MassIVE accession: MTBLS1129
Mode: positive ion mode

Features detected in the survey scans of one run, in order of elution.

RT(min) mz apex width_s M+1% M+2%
1.91 118.064 2.3e4 2 - -
1.91 149.059 1.8e4 2 10 -
1.91 120.336 1.4e4 1 - -
1.91 102.047 1.0e4 2 - -
1.91 91.054 9.5e3 2 9 -
1.91 267.029 9.4e3 3 - -
1.91 369.110 8.0e3 2 20 -
1.91 119.072 7.7e3 2 - -
1.91 333.990 7.6e3 2 - -
1.91 302.002 5.8e3 2 - -
1.91 188.067 5.6e3 2 - -
1.91 204.033 5.4e3 3 - -
1.91 93.069 5.4e3 2 - -
1.91 234.059 5.2e3 3 22 -
1.91 77.038 4.9e3 2 - -
1.91 263.068 4.4e3 2 - -
1.91 654.097 4.1e3 2 26 -
1.91 272.021 3.4e3 2 - -
1.91 310.174 2.9e3 11 - -
1.91 339.067 3.1e3 109 - -
1.92 717.969 4.2e3 2 27 -
1.92 550.118 4.2e3 3 - -
1.92 427.132 1.7e4 2 13 -
1.92 769.828 7.1e3 2 - -
1.92 439.597 4.4e3 2 - -
1.92 363.556 4.1e3 2 93 -
1.92 314.045 3.6e3 2 - -
1.92 458.575 3.3e3 2 - -
1.93 152.056 1.5e4 5 - -
1.93 306.053 8.7e3 2 - -
1.93 112.050 8.1e3 2 - -
1.93 462.101 5.4e3 2 - -
1.93 589.140 5.4e3 2 27 -
1.93 573.144 4.7e3 2 - -
1.93 476.037 3.2e3 2 - -
1.94 336.069 2.1e4 2 12 7
1.94 367.149 1.5e4 2 20 -
1.94 617.200 5.3e3 1 - -
1.94 167.551 3.4e3 4 - -
1.94 440.091 3.3e3 3 39 -
1.95 257.975 5.7e3 6 - -
1.95 459.599 5.1e3 2 38 -
1.95 162.007 3.3e3 61 - -
1.95 116.052 2.9e3 17 - -
1.95 145.000 2.9e3 2 - -
1.96 272.933 5.7e3 7 - -
1.96 218.974 4.9e3 11 - -
1.96 231.907 4.6e3 4 - -
1.96 240.102 4.3e3 3 23 -
1.97 136.061 7.4e3 5 - -
1.97 262.083 3.6e3 2 - -
1.97 244.078 1.5e4 3 15 -
1.97 488.235 1.4e4 2 - -
1.97 574.127 1.3e4 2 22 -
1.97 886.354 9.9e3 1 - -
1.97 306.541 7.0e3 2 - -
1.97 944.817 5.2e3 4 - -
1.97 886.857 4.4e3 1 - -
1.97 315.549 3.6e3 1 - -
1.97 342.166 3.2e3 2 - -
1.98 244.082 1.7e4 2 13 -
1.98 305.084 6.4e3 2 - -
1.98 838.911 4.5e3 2 22 -
1.98 590.121 6.4e3 2 - -
1.98 920.989 3.5e3 3 - -
1.98 497.269 3.1e3 2 - -
1.99 271.073 3.0e3 2 - -
1.99 451.949 1.1e4 3 39 -
1.99 480.890 4.7e3 3 - -
1.99 443.942 4.1e3 4 - -
1.99 504.399 3.7e3 4 - -
1.99 493.926 3.6e3 3 - -
2.00 422.431 2.4e4 3 33 -
2.00 922.825 2.4e4 3 15 -
2.00 844.161 2.0e4 2 - -
2.00 803.876 2.0e4 2 20 -
2.00 442.945 1.9e4 3 35 -
2.00 536.962 1.7e4 3 32 -
2.00 822.406 1.5e4 2 - -
2.00 439.639 1.5e4 2 - -
2.00 832.868 1.4e4 2 58 -
2.00 889.856 1.4e4 2 27 29
2.00 451.435 1.2e4 3 - -
2.00 460.439 1.1e4 4 - -
2.00 588.895 1.1e4 2 56 -
2.00 495.402 1.0e4 4 52 -
2.00 464.407 8.6e3 3 33 -
2.00 279.092 8.5e3 11 22 -
2.00 472.898 8.4e3 3 - -
2.00 882.833 8.2e3 2 93 -
2.00 432.422 7.2e3 3 - -
2.00 594.556 7.2e3 2 - -
2.00 957.797 6.1e3 3 22 -
2.00 730.819 5.7e3 2 17 -
2.00 891.329 5.4e3 2 - -
2.00 438.406 5.3e3 3 - -
2.00 498.380 4.6e3 3 43 -
2.00 441.419 4.5e3 2 - -
2.00 908.822 4.5e3 2 66 -
2.00 822.548 4.4e3 1 - -
2.00 927.808 4.3e3 3 - -
2.00 862.524 4.2e3 2 138 -
2.00 480.383 4.2e3 3 - -
2.00 501.914 4.1e3 3 43 -
2.00 848.848 3.6e3 2 - -
2.00 748.905 3.5e3 3 - -
2.00 921.883 3.5e3 2 - -
2.00 518.893 3.4e3 3 - -
2.00 874.800 3.2e3 3 - -
2.00 900.832 3.0e3 2 - -
2.00 512.899 2.9e3 3 34 -
2.00 511.448 1.5e4 3 31 -
2.00 503.894 1.4e4 3 - -
2.00 490.388 4.8e3 3 - -
2.00 507.383 3.1e3 3 53 -
2.01 364.875 9.0e3 2 65 -
2.02 198.941 1.7e4 1 - -
2.02 88.022 1.2e4 1 - -
2.02 100.112 9.2e3 2 - -
2.02 151.035 8.4e3 190 - -
2.02 343.199 3.4e3 1 - -
2.02 216.951 3.0e3 2 - -
2.03 236.999 3.6e3 8 - -
2.04 315.677 1.1e4 2 31 -
2.04 427.223 3.2e3 2 - -
2.04 326.144 3.2e3 2 - -
2.05 247.128 3.4e3 2 - -
2.06 137.046 7.1e3 2 - -
2.06 112.006 3.0e3 112 - -
2.06 273.058 1.1e4 2 - -
2.06 236.073 7.9e3 9 - -
2.06 472.241 6.7e3 3 25 -
2.06 311.122 2.8e3 2 - -
2.07 218.974 4.8e3 5 - -
2.07 295.127 7.6e3 2 - -
2.07 257.979 6.6e3 5 - -
2.07 231.907 4.3e3 1 - -
2.07 274.965 3.1e3 13 - -
2.08 360.201 4.0e3 2 61 -
2.08 145.002 3.0e3 17 - -
2.10 172.071 3.6e3 1 - -
2.10 302.195 3.5e3 2 - -
2.10 467.442 3.5e3 3 32 -
2.11 917.904 4.4e3 3 28 -
2.11 467.435 3.2e3 4 35 -
2.11 220.117 2.1e4 2 - -
2.11 195.123 9.5e3 2 - -
2.11 138.541 3.3e3 2 - -
2.11 150.051 3.2e3 2 - -
2.13 334.111 7.2e3 2 - -
2.13 279.092 6.1e3 2 - -
2.13 180.088 4.3e3 1 - -
2.13 125.037 3.2e3 5 - -
2.14 384.112 1.1e4 2 16 -
2.14 236.070 6.6e3 2 - -
2.14 255.010 3.1e3 17 - -
2.14 358.207 2.8e3 2 - -
2.15 255.945 1.3e4 2 - -
2.15 231.907 5.1e3 7 - -
2.15 201.122 3.5e3 2 - -
2.15 220.023 3.2e3 2 - -
2.16 247.128 1.4e4 2 - -
2.16 145.003 2.9e3 12 - -
2.16 404.223 3.5e3 2 - -
2.17 185.023 8.5e3 81 - -
2.17 70.013 5.3e3 130 - -
2.17 307.907 3.1e3 18 - -
2.18 301.134 8.1e3 2 - -
2.18 236.073 7.1e3 7 - -
2.18 302.927 2.8e3 111 - -
2.18 236.995 3.9e3 5 - -
2.19 118.122 6.6e3 23 9 -
2.20 202.014 5.5e3 90 - -
2.20 221.090 5.6e3 1 - -
2.20 201.044 5.0e3 2 - -
2.20 426.970 3.8e3 2 - -
2.20 147.035 3.3e3 28 - -
2.21 341.781 3.5e3 3 - -
2.21 427.220 3.3e3 3 - -
2.21 332.526 3.0e3 2 - -
2.21 257.979 6.1e3 4 - -
2.21 457.138 3.0e3 2 - -
2.22 334.158 1.4e4 2 - -
2.22 270.090 9.5e3 2 - -
2.22 224.097 4.4e3 2 - -
2.22 176.049 4.3e3 2 - -
2.22 374.112 2.9e3 2 - -
2.22 297.169 2.1e4 2 31 -
2.22 255.055 9.6e3 2 - -
2.22 254.135 3.5e3 2 - -
2.22 446.260 3.4e3 2 21 -
2.22 492.015 3.3e3 2 - -
2.23 417.244 1.3e4 2 24 -
2.23 472.754 2.3e4 2 48 -
2.23 517.262 1.3e4 2 22 -
2.23 384.184 9.0e3 2 46 -
2.23 729.412 5.3e3 2 37 -
2.23 630.342 4.5e3 2 35 -
2.23 256.459 4.4e3 2 - -
2.23 491.731 2.8e3 3 59 -
